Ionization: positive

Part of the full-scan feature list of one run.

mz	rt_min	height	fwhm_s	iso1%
186.982	0.20	7.4e1	9	-
143.001	0.39	3.6e1	29	-
186.981	0.49	8.0e1	17	-
141.966	0.60	6.3e1	19	-
143.003	0.61	4.3e1	9	-
110.010	0.75	6.9e2	4	-
198.949	0.75	6.3e2	4	-
214.928	0.75	4.0e2	5	-
182.972	0.75	3.5e2	4	-
125.994	0.75	2.6e2	5	-
146.174	0.75	2.6e2	5	-
111.018	0.75	2.4e2	6	-
112.015	0.75	2.1e2	5	-
328.917	0.75	2.1e2	4	-
398.927	0.75	1.6e2	4	-
183.976	0.75	1.2e2	4	-
443.903	0.75	1.1e2	4	-
638.911	0.75	7.7e1	4	-
151.045	0.75	7.5e1	4	-
528.893	0.75	6.5e1	4	-
459.881	0.75	6.4e1	4	-
114.996	0.75	5.4e1	5	-
542.907	0.75	4.6e1	4	-
344.897	0.77	1.5e2	4	-
200.983	0.77	9.9e1	4	-
131.136	0.78	2.3e2	5	-
105.120	0.87	2.2e2	3	-
133.069	0.87	7.7e1	4	-
174.907	0.87	6.0e1	6	-
184.084	0.88	4.2e2	4	-
102.060	0.88	1.7e2	3	-
304.168	0.88	6.3e1	5	-
382.105	0.88	3.8e1	5	-
147.084	0.90	5.0e2	5	-
130.056	0.90	5.0e2	6	-
643.014	0.90	6.0e1	4	-
139.066	0.94	1.6e2	3	-
381.098	0.97	1.1e3	7	-
117.079	0.97	2.8e2	4	-
383.097	0.97	1.5e2	8	-
543.160	0.97	1.4e2	4	-
246.075	0.97	1.4e2	5	-
476.196	0.97	1.3e2	5	-
462.213	0.97	4.3e1	7	-
358.116	0.99	2.0e3	4	-
438.080	0.99	5.8e2	3	-
344.104	0.99	4.7e2	3	-
645.198	0.99	4.4e2	6	-
182.041	0.99	4.1e2	3	-
244.107	0.99	1.7e2	4	-
127.047	0.99	7.8e1	6	-
462.026	0.99	5.8e1	7	-
396.076	1.00	4.3e2	5	-
476.038	1.00	4.0e2	6	-
325.120	1.00	2.4e2	6	-
585.138	1.00	1.5e2	5	-
1082.273	1.00	1.3e2	4	-
833.135	1.00	1.1e2	6	63
664.153	1.00	1.1e2	4	-
913.107	1.00	8.8e1	4	-
146.071	1.00	8.6e1	20	-
1100.241	1.00	8.6e1	3	-
802.187	1.00	5.4e1	4	-
570.143	1.00	5.2e1	4	-
930.067	1.00	3.5e1	8	-
836.139	1.02	4.2e2	7	30
263.031	1.02	4.1e2	10	10
931.075	1.02	1.1e2	15	-
478.036	1.02	8.6e1	6	-
840.136	1.02	8.2e1	6	47
955.014	1.02	6.5e1	6	-
189.051	1.02	5.4e1	18	-
571.120	1.02	5.3e1	6	-
145.058	1.02	4.9e1	13	-
676.075	1.02	4.4e1	9	-
130.093	1.04	2.1e2	12	12
555.162	1.04	1.3e2	5	-
460.228	1.04	1.2e2	5	-
969.039	1.04	1.2e2	5	-
533.093	1.04	1.1e2	7	-
971.025	1.04	9.7e1	8	-
513.995	1.04	6.9e1	7	-
934.080	1.04	3.9e1	10	-
134.053	1.07	3.6e1	6	-
704.072	1.11	9.1e1	6	-
718.070	1.12	1.4e2	27	-
277.991	1.12	8.6e1	11	-
706.070	1.12	4.8e1	13	34
231.988	1.14	8.1e1	15	-
277.047	1.14	4.4e1	8	-
394.004	1.14	4.0e1	7	-
628.031	1.16	1.5e2	8	27
700.061	1.16	1.2e2	14	-
397.012	1.16	1.2e2	12	-
277.986	1.16	8.4e1	9	-
386.007	1.16	6.3e1	9	-
625.021	1.16	5.9e1	8	43
399.014	1.16	5.7e1	11	-
321.980	1.16	4.9e1	13	-
324.989	1.17	2.8e2	9	11
702.056	1.17	7.3e1	14	-
969.025	1.17	5.4e1	7	-
492.007	1.17	4.6e1	9	-
467.990	1.17	3.7e1	10	-
720.066	1.19	8.9e1	18	-
688.088	1.19	4.9e1	14	-
719.064	1.19	4.7e1	10	-
233.984	1.19	4.6e1	12	-
701.061	1.21	3.9e1	13	-
498.000	1.21	3.8e1	7	-
732.080	1.21	3.7e1	8	-
494.003	1.22	2.4e2	18	27
719.076	1.22	4.2e1	28	-
184.998	1.29	5.2e1	18	-
101.971	1.31	3.6e1	18	-
118.093	1.33	2.9e2	5	-
704.051	1.33	9.0e1	5	-
130.091	1.34	5.2e2	4	-
182.040	1.34	2.8e2	4	-
479.987	1.34	1.4e2	4	-
163.070	1.34	6.1e1	5	-
822.125	1.34	4.9e1	3	-
1100.229	1.36	2.2e2	5	-
332.081	1.36	1.2e2	4	-
914.337	1.36	6.8e1	3	-
115.047	1.36	4.1e1	33	-
792.140	1.36	3.9e1	5	-
143.969	1.41	1.1e2	19	-
411.031	1.41	6.9e1	11	-
141.005	1.41	4.1e1	21	-
198.057	1.41	3.8e1	7	-
495.006	1.43	5.9e1	22	-
145.964	1.43	5.4e1	7	-
734.076	1.45	7.3e1	20	31
308.106	1.46	1.1e3	11	16
496.000	1.46	1.5e2	12	-
150.067	1.48	1.7e2	5	-
732.088	1.48	1.1e2	13	-
133.041	1.48	7.7e1	4	-
290.001	1.48	4.3e1	7	-
455.021	1.48	4.0e1	6	-
664.152	1.50	2.0e2	3	-
1101.234	1.50	8.5e1	7	64
914.342	1.50	6.7e1	3	-
157.985	1.50	6.4e1	6	-
168.074	1.50	5.8e1	3	-
745.179	1.51	8.7e2	4	31
686.039	1.51	2.9e2	5	14
683.033	1.51	1.3e2	7	33
587.138	1.51	6.0e1	6	-
690.044	1.51	5.0e1	11	-
1239.160	1.51	4.1e1	4	-
396.078	1.53	9.5e1	7	-
476.034	1.53	5.7e1	13	-
139.012	1.53	5.3e1	6	-
689.039	1.53	4.2e1	9	-
358.116	1.55	3.2e3	5	22
795.191	1.55	2.1e3	4	30
875.150	1.55	7.1e2	4	31
198.054	1.55	3.7e2	5	-
438.078	1.55	3.3e2	6	14
197.061	1.55	3.0e2	6	-
325.096	1.55	1.9e2	5	12
276.018	1.55	1.6e2	6	-
935.072	1.55	1.5e2	6	-
1370.141	1.55	1.5e2	5	48
1312.217	1.55	1.4e2	3	-
132.055	1.55	1.1e2	6	-
128.061	1.55	1.0e2	5	-
1365.138	1.55	9.0e1	5	73
913.106	1.55	5.8e1	7	-
853.102	1.55	5.3e1	7	-
1290.181	1.55	5.2e1	5	-
879.149	1.55	4.9e1	4	-
931.071	1.56	6.1e2	8	30
146.072	1.56	2.5e2	6	-
438.082	1.56	2.3e2	7	20
928.062	1.56	2.1e2	8	45
851.122	1.56	6.6e1	6	-
340.108	1.56	4.7e1	9	-
924.071	1.56	4.2e1	5	-
467.993	1.58	4.7e1	9	-
465.999	1.58	4.1e1	5	-
251.981	1.58	3.9e1	10	-
494.002	1.60	4.0e2	6	-
495.996	1.60	2.0e2	14	19
494.998	1.60	1.0e2	18	-
700.056	1.60	7.4e1	5	-
732.075	1.60	6.9e1	5	-
492.005	1.60	6.4e1	6	-
948.097	1.60	5.9e1	5	-
702.055	1.60	5.4e1	5	-
414.046	1.60	5.2e1	16	-
178.047	1.60	4.5e1	10	-
950.106	1.60	4.2e1	6	-
491.995	1.62	4.0e1	9	-
130.057	1.67	2.4e2	7	-
502.144	1.67	9.2e1	8	23
366.116	1.68	1.2e2	10	-
256.993	1.70	1.8e2	9	-
